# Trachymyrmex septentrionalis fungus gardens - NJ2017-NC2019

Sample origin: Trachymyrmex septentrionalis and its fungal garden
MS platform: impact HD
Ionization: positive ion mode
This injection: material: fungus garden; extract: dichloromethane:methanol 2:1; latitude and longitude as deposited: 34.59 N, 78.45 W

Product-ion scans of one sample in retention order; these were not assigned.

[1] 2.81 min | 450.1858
145.038, 1000; 130.025, 716; 177.012, 656; 199.053, 527; 99.027, 477; 195.024, 285; 177.997, 233; 153.043, 229; 181.042, 156; 288.053, 155; 131.021, 125; 175.058, 122; 231.028, 115; 306.062, 104; 127.026, 94; 159.986, 84; 120.055, 81; 91.986, 78; 249.041, 78; 159.061, 76; 136.016, 70; 179.012, 65; 185.018, 63; 151.015, 63; 211.056, 59; 84.012, 58; 149.014, 55; 274.091, 52

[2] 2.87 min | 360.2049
201.106, 1000; 86.066, 289; 156.081, 193; 183.093, 155; 202.109, 124; 141.079, 116; 157.081, 88; 299.160, 83; 281.140, 82; 88.010, 77; 251.124, 59; 208.118, 53; 184.073, 52; 105.041, 52; 120.052, 51; 133.076, 50; 169.076, 45; 138.069, 44; 263.130, 44; 286.176, 43; 91.023, 42; 137.073, 42; 146.093, 42; 127.060, 41; 198.083, 40; 171.131, 37; 155.095, 37; 186.101, 35

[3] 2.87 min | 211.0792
165.035, 1000; 185.051, 176; 124.025, 145; 122.010, 133; 166.042, 76; 94.013, 75; 167.037, 70; 91.023, 66; 103.025, 59; 121.003, 55; 150.049, 53; 95.019, 51; 81.005, 50

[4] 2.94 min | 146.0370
91.025, 1000; 117.031, 644; 118.039, 588; 121.994, 104; 92.027, 87; 119.042, 84; 65.005, 71; 89.012, 52

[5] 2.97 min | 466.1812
193.009, 1000; 131.021, 982; 211.021, 683; 89.971, 301; 199.055, 226; 127.087, 200; 303.039, 186; 234.101, 167; 184.055, 161; 107.984, 148; 319.122, 148; 145.038, 132; 130.024, 121; 85.009, 119; 212.022, 118; 120.056, 105; 181.038, 99; 165.010, 98; 253.141, 94; 449.204, 93; 136.015, 93; 391.145, 91; 337.134, 86; 194.015, 83; 191.051, 72; 464.275, 67; 464.243, 66; 121.074, 66

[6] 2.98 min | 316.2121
158.096, 1000; 270.194, 382; 159.068, 300; 252.181, 185; 98.069, 183; 146.093, 156; 159.098, 145; 133.076, 112; 143.094, 96; 93.042, 85; 132.056, 79; 105.041, 77; 213.109, 70; 187.092, 68; 145.079, 67; 144.058, 64; 131.058, 62; 143.066, 61; 138.064, 60; 72.048, 58; 175.059, 58; 202.126, 57; 86.066, 55; 137.037, 54; 97.035, 53; 130.062, 52; 184.113, 52; 133.060, 51

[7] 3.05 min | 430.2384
216.107, 1000; 159.044, 352; 115.012, 161; 123.091, 153; 217.110, 130; 430.238, 95; 102.063, 83; 242.125, 77; 99.015, 56; 84.051, 47; 176.072, 39; 81.040, 37; 160.049, 29; 120.055, 28; 124.095, 18; 95.056, 15; 298.187, 15; 428.228, 13; 173.108, 12; 116.016, 12; 255.083, 12; 135.093, 11; 146.094, 11; 144.041, 11; 86.066, 10

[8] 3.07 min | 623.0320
623.032, 1000; 540.004, 876; 477.985, 376; 558.016, 287; 475.990, 219; 393.964, 211; 455.984, 189; 415.967, 132; 413.971, 129; 331.944, 109; 541.006, 88; 351.951, 85; 289.931, 75; 457.978, 65; 269.924, 45; 333.941, 43; 311.937, 42; 373.957, 42; 287.936, 42; 353.948, 39; 329.947, 38; 395.960, 37

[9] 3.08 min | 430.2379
216.106, 1000; 159.044, 425; 123.091, 179; 217.110, 143; 115.013, 103; 430.240, 100; 99.015, 92; 242.124, 63; 81.039, 57; 102.063, 55; 124.095, 38; 120.056, 29; 160.048, 28; 428.228, 27; 176.072, 27; 157.078, 26; 235.093, 26; 427.223, 24; 185.078, 22; 175.059, 21; 243.130, 19; 79.022, 18; 167.085, 18; 195.079, 18; 84.051, 17; 149.075, 16; 111.052, 16; 159.096, 15

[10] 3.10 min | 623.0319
623.032, 1000; 540.004, 904; 477.986, 353; 558.016, 301; 393.964, 222; 475.991, 200; 455.983, 180; 413.970, 137; 331.945, 128; 415.967, 122; 541.006, 93; 351.953, 73; 289.932, 65; 457.979, 55; 290.918, 49; 373.956, 49; 333.941, 46; 287.936, 44; 559.015, 40; 353.949, 40; 125.966, 37

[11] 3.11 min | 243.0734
172.067, 1000; 198.048, 926; 216.060, 625; 243.074, 463; 170.050, 228; 145.052, 219; 198.167, 203; 130.041, 137; 173.069, 110; 200.064, 99; 199.050, 85; 130.100, 51; 182.053, 50; 157.042, 49; 197.063, 47; 103.027, 47; 217.070, 35; 124.085, 31; 107.058, 31; 105.042, 29; 111.052, 29; 95.057, 27; 146.056, 27; 190.080, 26; 95.018, 26; 118.040, 25; 133.080, 25; 169.060, 23

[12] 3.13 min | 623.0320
623.032, 1000; 540.004, 949; 477.986, 385; 558.015, 305; 393.964, 217; 475.991, 216; 455.982, 192; 415.966, 145; 413.971, 130; 541.007, 119; 331.945, 105; 351.951, 87; 457.977, 70; 289.932, 64; 353.946, 48; 290.915, 44; 291.926, 42; 287.936, 41; 559.017, 40; 333.940, 38

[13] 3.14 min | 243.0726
172.067, 1000; 198.049, 874; 216.061, 473; 243.073, 438; 170.051, 287; 145.053, 139; 200.063, 133; 130.044, 113; 173.070, 111; 198.167, 100; 103.026, 78; 133.077, 63; 146.053, 61; 197.068, 57; 118.040, 50; 217.067, 48; 152.999, 42; 199.048, 42; 107.060, 40; 157.045, 38; 143.066, 36; 121.076, 34; 169.082, 33; 190.078, 33; 182.052, 31; 99.017, 31; 168.037, 30; 215.095, 30

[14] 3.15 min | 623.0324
623.033, 1000; 540.004, 952; 477.986, 376; 558.015, 284; 475.990, 209; 393.964, 209; 455.982, 196; 415.967, 116; 413.971, 115; 541.008, 103; 331.945, 103; 351.952, 68; 289.933, 64; 457.978, 55; 287.935, 50; 353.946, 47; 478.984, 46; 269.924, 46; 333.941, 43; 395.959, 41; 373.958, 40; 291.927, 40

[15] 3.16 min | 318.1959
300.185, 1000; 254.176, 214; 301.191, 135; 318.193, 61; 174.109, 55; 270.194, 43; 147.057, 41; 255.179, 39; 107.055, 35; 198.111, 32; 95.057, 32; 171.085, 31; 157.078, 31; 199.124, 29; 145.076, 28; 186.075, 28; 169.076, 27; 242.108, 27; 131.059, 26; 93.040, 26; 212.127, 26; 184.090, 25; 272.188, 25; 186.111, 25; 123.054, 24; 213.127, 24; 105.041, 23; 143.059, 23

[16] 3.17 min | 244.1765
198.167, 1000; 142.100, 357; 156.116, 241; 199.171, 134; 138.101, 113; 172.066, 83; 124.087, 83; 168.035, 79; 95.057, 75; 129.043, 70; 107.058, 64; 119.060, 63; 170.166, 61; 157.119, 58; 143.101, 57; 81.039, 51; 198.050, 51; 79.024, 49; 128.119, 44; 173.074, 44; 96.053, 43; 114.099, 42; 95.023, 41; 199.052, 39; 155.064, 38

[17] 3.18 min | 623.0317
623.032, 1000; 540.004, 927; 477.986, 346; 558.015, 312; 393.964, 214; 475.990, 193; 455.983, 174; 413.971, 124; 415.967, 116; 541.006, 107; 331.944, 105; 351.952, 94; 289.932, 73; 457.978, 50; 290.916, 46; 287.936, 44; 353.947, 42; 373.957, 40; 329.949, 40; 125.966, 39; 559.017, 37; 269.924, 37

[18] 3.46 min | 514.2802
335.228, 1000; 208.046, 426; 460.246, 261; 336.231, 224; 125.997, 196; 478.259, 189; 353.238, 184; 351.224, 178; 496.271, 173; 227.127, 148; 253.145, 137; 511.272, 112; 211.131, 111; 173.111, 111; 317.220, 106; 369.236, 105; 494.252, 95; 279.166, 90; 209.118, 89; 497.283, 86; 499.302, 85; 333.217, 82; 175.092, 80; 471.298, 80; 512.291, 79; 171.096, 78; 121.077, 76; 257.142, 76

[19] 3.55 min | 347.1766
201.073, 1000; 227.091, 311; 159.059, 304; 329.165, 266; 161.039, 239; 213.074, 137; 283.156, 134; 171.060, 118; 219.085, 113; 202.077, 108; 145.078, 102; 173.076, 96; 187.093, 95; 265.145, 94; 185.077, 76; 169.079, 69; 188.064, 47; 161.075, 43; 228.095, 41; 145.041, 41; 199.094, 40; 160.062, 38; 162.042, 38; 157.079, 36; 241.145, 36; 172.066, 32; 215.090, 29; 239.127, 28

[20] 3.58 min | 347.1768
201.073, 1000; 227.091, 323; 161.039, 270; 159.059, 260; 329.167, 204; 145.078, 150; 213.074, 145; 283.157, 136; 185.077, 106; 171.060, 104; 202.077, 103; 187.092, 96; 219.084, 92; 169.080, 81; 173.076, 77; 265.145, 69; 188.064, 58; 161.073, 56; 147.058, 47; 228.094, 47; 172.066, 43; 145.043, 41; 199.095, 41; 187.057, 41; 107.057, 39; 241.143, 34; 119.061, 33; 143.061, 33

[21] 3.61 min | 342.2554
284.210, 1000; 252.182, 632; 282.231, 450; 324.244, 342; 292.215, 305; 342.256, 253; 266.199, 229; 184.150, 222; 285.211, 189; 250.204, 160; 208.117, 159; 112.086, 130; 95.056, 121; 253.186, 112; 149.075, 106; 145.078, 105; 105.042, 99; 91.025, 93; 153.105, 88; 198.132, 86; 184.115, 84; 119.058, 80; 182.096, 79; 140.083, 71; 172.114, 71; 121.074, 70; 107.057, 65; 136.088, 64

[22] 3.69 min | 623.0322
623.032, 1000; 540.005, 889; 477.986, 398; 558.015, 330; 393.964, 218; 455.985, 202; 475.991, 176; 413.971, 139; 415.966, 124; 331.946, 113; 541.006, 106; 351.952, 75; 289.932, 67; 457.980, 65; 353.946, 48; 290.917, 48; 287.937, 47; 125.966, 42; 395.962, 41; 269.925, 41; 311.935, 38; 329.949, 37; 373.959, 37

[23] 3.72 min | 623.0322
623.031, 1000; 540.004, 948; 477.986, 346; 558.014, 309; 393.965, 244; 475.990, 233; 455.983, 216; 413.971, 151; 415.966, 135; 331.945, 127; 541.006, 104; 457.979, 76; 351.951, 73; 289.933, 67; 291.927, 50; 269.924, 45; 373.956, 43; 478.985, 39; 559.015, 38

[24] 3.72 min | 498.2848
125.997, 1000; 355.253, 157; 337.241, 104; 496.279, 99; 159.097, 99; 107.057, 90; 185.112, 88; 498.279, 76; 483.309, 75; 145.077, 71; 495.262, 71; 149.073, 68; 173.112, 68; 187.129, 67; 211.128, 67; 495.298, 66; 175.093, 64; 353.242, 62; 127.993, 57; 319.228, 56; 109.075, 54; 283.157, 54; 147.095, 53; 171.096, 51; 199.131, 50; 209.111, 50; 95.057, 50; 285.175, 46

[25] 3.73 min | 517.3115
515.298, 1000; 517.311, 601; 147.981, 363; 231.124, 232; 173.111, 225; 193.103, 218; 161.075, 217; 157.079, 212; 185.111, 209; 481.291, 196; 499.304, 179; 393.233, 176; 171.095, 171; 147.093, 166; 471.310, 166; 187.129, 164; 500.308, 164; 267.129, 160; 165.106, 155; 119.059, 154; 163.091, 149; 159.093, 146; 233.138, 146; 107.058, 144; 165.070, 143; 135.056, 142; 501.287, 142; 255.158, 141

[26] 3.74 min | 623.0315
623.031, 1000; 540.004, 910; 477.985, 352; 558.014, 335; 475.990, 221; 393.964, 211; 455.983, 190; 413.970, 135; 415.966, 115; 331.944, 114; 541.008, 97; 351.952, 73; 289.931, 67; 457.981, 62; 269.924, 47; 353.946, 47; 333.940, 46; 395.958, 43; 291.927, 42; 125.966, 41; 559.019, 41; 287.936, 40

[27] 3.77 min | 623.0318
623.032, 1000; 540.004, 883; 477.986, 371; 558.015, 310; 393.964, 244; 455.983, 197; 475.991, 195; 415.966, 124; 331.945, 120; 413.971, 113; 541.006, 87; 351.953, 76; 289.931, 64; 457.979, 55; 269.925, 50; 287.936, 48; 478.981, 45; 291.927, 44; 395.961, 44; 353.946, 44; 329.948, 39; 333.941, 39; 290.917, 37

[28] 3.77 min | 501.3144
501.317, 1000; 483.304, 242; 499.296, 235; 187.129, 214; 159.095, 185; 173.112, 166; 147.094, 160; 121.075, 147; 465.298, 135; 203.125, 131; 171.096, 130; 135.092, 130; 133.075, 122; 145.079, 120; 215.126, 119; 197.115, 118; 205.142, 116; 233.143, 113; 409.304, 103; 467.313, 100; 95.056, 100; 109.074, 100; 484.308, 99; 485.314, 98; 249.136, 97; 131.061, 95; 301.169, 91; 157.078, 90

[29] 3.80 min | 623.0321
623.031, 1000; 540.004, 927; 477.985, 395; 558.016, 317; 393.964, 231; 475.989, 221; 455.983, 188; 413.970, 141; 415.968, 133; 331.945, 109; 541.007, 104; 351.952, 91; 457.980, 70; 289.933, 62; 353.947, 57; 329.947, 44; 352.936, 42; 290.915, 42; 125.967, 40; 333.941, 40; 395.959, 39

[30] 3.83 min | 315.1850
189.072, 1000; 315.185, 501; 145.079, 392; 171.060, 362; 251.164, 240; 227.126, 239; 195.100, 237; 209.115, 236; 131.060, 222; 171.094, 179; 147.056, 177; 95.056, 176; 169.081, 176; 157.045, 172; 201.074, 171; 269.176, 166; 143.063, 151; 181.082, 151; 133.078, 144; 236.141, 144; 93.041, 140; 145.041, 138; 183.098, 130; 119.059, 127; 297.178, 125; 229.104, 115; 157.078, 105; 282.147, 104
